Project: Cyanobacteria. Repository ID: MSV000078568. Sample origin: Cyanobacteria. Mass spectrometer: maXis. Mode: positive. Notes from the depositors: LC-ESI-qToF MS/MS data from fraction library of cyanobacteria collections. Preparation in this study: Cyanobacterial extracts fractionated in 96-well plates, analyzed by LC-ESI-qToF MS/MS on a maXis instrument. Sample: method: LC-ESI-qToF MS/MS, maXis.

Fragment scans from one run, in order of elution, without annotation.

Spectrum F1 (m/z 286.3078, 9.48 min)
strong (>30%): 286.311
medium (5-30%): 137.099 171.009 220.934 272.728 284.299 284.330
weak (<5%): 113.060 122.054 129.052 187.219 276.141 276.174 284.261

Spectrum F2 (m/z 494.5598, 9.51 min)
strong (>30%): 494.565
medium (5-30%): 226.952 288.922
weak (<5%): 113.066 155.065 195.058 262.178 265.150 276.144 363.788 415.322 453.473 462.237 492.561

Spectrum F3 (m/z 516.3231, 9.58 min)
strong (>30%): 274.066 516.329
medium (5-30%): 171.113 188.030 189.097 219.050 226.957 249.060 255.077 296.307 302.260 358.221 419.253 479.663

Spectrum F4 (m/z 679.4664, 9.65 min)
strong (>30%): 677.458 679.476
medium (5-30%): 205.105 265.140 311.170 313.278 347.273 466.535 589.369 635.972 650.713 658.182 676.424 676.468

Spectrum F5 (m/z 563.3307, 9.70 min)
strong (>30%): 563.336
medium (5-30%): 158.963 163.112 186.063 226.974 231.043 291.187 362.924 424.912 501.287 525.324 527.329 532.281 561.392

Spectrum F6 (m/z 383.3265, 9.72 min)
strong (>30%): 147.118 159.118 213.163 289.255 365.322 367.335 383.331
medium (5-30%): 135.117 143.084 161.133 165.163 173.137 175.146 253.191

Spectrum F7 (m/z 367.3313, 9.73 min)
strong (>30%): 76.964 105.067 133.099 134.104 145.101 149.137 159.116 179.175 243.203 257.240 301.288
medium (5-30%): 143.084 147.120 190.171

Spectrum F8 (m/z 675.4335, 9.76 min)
strong (>30%): 149.099 241.063 277.183 395.079 405.231 423.245 472.905 491.375 547.821 560.365 599.390 629.402 642.425 673.424

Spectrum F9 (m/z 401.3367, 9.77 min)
strong (>30%): 365.318 383.332 401.342
medium (5-30%): 133.100 137.135 179.181 191.144 221.224 271.205 325.293 357.321 381.313 384.335 399.327

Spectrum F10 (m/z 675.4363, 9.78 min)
strong (>30%): 207.105 229.150 287.158 309.207 323.171 335.144 349.160 393.823 395.202 407.240 465.278 475.264 571.462 576.388

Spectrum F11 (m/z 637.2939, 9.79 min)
strong (>30%): 637.302
medium (5-30%): 158.968 226.949 362.928 430.911 504.255 559.270 560.273 561.268 577.277 587.261 619.293 620.302 635.454

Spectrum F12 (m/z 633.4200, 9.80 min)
strong (>30%): 158.963 226.952 362.932 559.271 560.274 587.263 619.286 631.426 633.428
medium (5-30%): 157.114 430.917 439.740 499.196 519.271
